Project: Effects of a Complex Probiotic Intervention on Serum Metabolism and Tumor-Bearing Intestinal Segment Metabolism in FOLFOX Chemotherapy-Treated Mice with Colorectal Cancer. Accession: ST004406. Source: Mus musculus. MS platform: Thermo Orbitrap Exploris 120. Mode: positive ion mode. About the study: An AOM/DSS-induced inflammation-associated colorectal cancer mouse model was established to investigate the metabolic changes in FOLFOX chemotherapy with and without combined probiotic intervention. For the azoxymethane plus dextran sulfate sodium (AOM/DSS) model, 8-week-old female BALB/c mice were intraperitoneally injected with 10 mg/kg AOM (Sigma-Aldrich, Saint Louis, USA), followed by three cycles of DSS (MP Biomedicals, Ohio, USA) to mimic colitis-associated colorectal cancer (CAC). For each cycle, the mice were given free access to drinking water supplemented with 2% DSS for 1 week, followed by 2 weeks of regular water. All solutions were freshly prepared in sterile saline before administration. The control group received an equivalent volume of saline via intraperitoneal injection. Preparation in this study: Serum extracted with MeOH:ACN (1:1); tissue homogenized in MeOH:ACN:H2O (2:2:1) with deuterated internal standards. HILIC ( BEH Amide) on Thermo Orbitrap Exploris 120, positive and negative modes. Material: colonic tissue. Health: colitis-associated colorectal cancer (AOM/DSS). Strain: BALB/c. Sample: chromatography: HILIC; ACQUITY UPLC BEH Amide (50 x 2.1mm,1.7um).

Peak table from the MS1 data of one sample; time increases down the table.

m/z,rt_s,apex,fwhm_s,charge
144.102,22,1.4e5,4,-
265.121,23,1.7e6,5,1
189.148,23,1.6e6,5,1
205.060,23,1.3e6,5,-
179.128,23,1.3e6,5,1
171.138,23,1.1e6,5,-
201.109,23,1.0e6,5,-
114.091,23,8.2e5,5,-
265.064,23,7.3e5,4,-
495.319,23,6.3e5,7,-
187.144,23,5.5e5,5,-
140.037,23,3.6e5,3,-
196.154,23,3.3e5,5,-
103.075,23,3.3e5,5,-
199.086,23,2.7e5,6,-
317.088,23,2.4e5,3,-
124.087,23,2.1e5,7,-
268.138,23,2.0e5,5,-
217.083,23,1.9e5,4,-
303.020,23,1.9e5,3,-
171.112,23,1.9e5,5,-
117.102,23,1.6e5,4,-
108.055,24,2.3e6,12,-
243.170,24,2.1e6,3,-
125.071,24,1.8e6,3,-
267.180,24,1.5e6,3,-
158.060,24,1.2e6,5,1
303.231,24,1.1e6,3,-
212.164,24,1.0e6,7,-
116.070,24,9.7e5,5,-
192.065,24,8.1e5,4,-
174.055,24,8.1e5,8,-
110.060,24,5.2e5,2,-
234.098,24,4.9e5,3,-
214.047,24,4.2e5,3,-
289.162,24,3.9e5,5,-
149.071,24,3.7e5,13,-
129.102,24,3.4e5,6,-
472.311,24,2.6e5,3,-
305.136,24,2.1e5,3,-
327.230,24,2.0e5,5,-
215.139,24,1.8e5,5,-
143.118,24,1.6e5,3,-
122.071,24,1.3e5,9,-
372.293,24,2.2e6,2,-
254.196,24,1.7e6,3,-
295.129,24,1.1e6,3,-
165.112,24,1.0e6,3,-
247.094,24,1.0e6,3,-
788.543,24,9.3e5,3,1
187.094,24,9.2e5,3,-
162.055,24,9.2e5,7,-
332.218,24,9.1e5,3,-
226.165,24,6.7e5,5,-
180.065,24,6.4e5,3,-
311.233,24,5.2e5,2,-
229.154,24,4.8e5,3,-
182.138,24,4.1e5,3,-
288.156,24,2.9e5,2,-
229.118,24,2.3e5,3,-
177.102,24,1.7e5,6,-
166.086,24,1.3e5,11,-
302.305,25,2.2e6,3,-
368.261,25,1.7e6,3,-
771.514,25,1.5e6,3,-
577.519,25,1.2e6,3,-
288.290,25,9.9e5,3,-
251.106,25,7.9e5,3,-
256.263,25,5.8e5,3,-
297.144,25,5.3e5,3,-
74.060,25,4.1e5,7,-
174.149,25,3.7e5,4,-
738.529,25,3.0e5,3,-
294.145,25,2.8e5,5,-
614.483,25,2.4e5,11,-
500.275,25,2.2e5,4,-
452.394,25,2.2e5,13,-
570.457,25,2.0e5,14,-
496.322,25,1.9e5,5,-
173.085,25,1.6e5,11,-
702.214,25,1.4e5,9,-
205.118,26,1.6e6,3,-
318.282,26,1.5e6,3,-
150.055,26,1.2e6,3,-
390.358,26,8.8e5,2,-
304.285,26,7.8e5,3,-
273.123,26,6.4e5,3,-
304.186,26,6.2e5,4,-
182.081,26,5.6e5,3,-
360.254,26,5.2e5,3,-
263.200,26,3.8e5,2,-
416.284,26,3.5e5,3,-
260.257,26,3.4e5,3,-
183.061,26,3.0e5,9,-
540.446,26,2.4e5,13,-
184.928,26,2.3e5,4,-
914.661,26,2.3e5,3,-
116.143,26,1.9e5,15,-
516.249,26,1.6e5,4,-
165.102,26,1.5e5,11,-
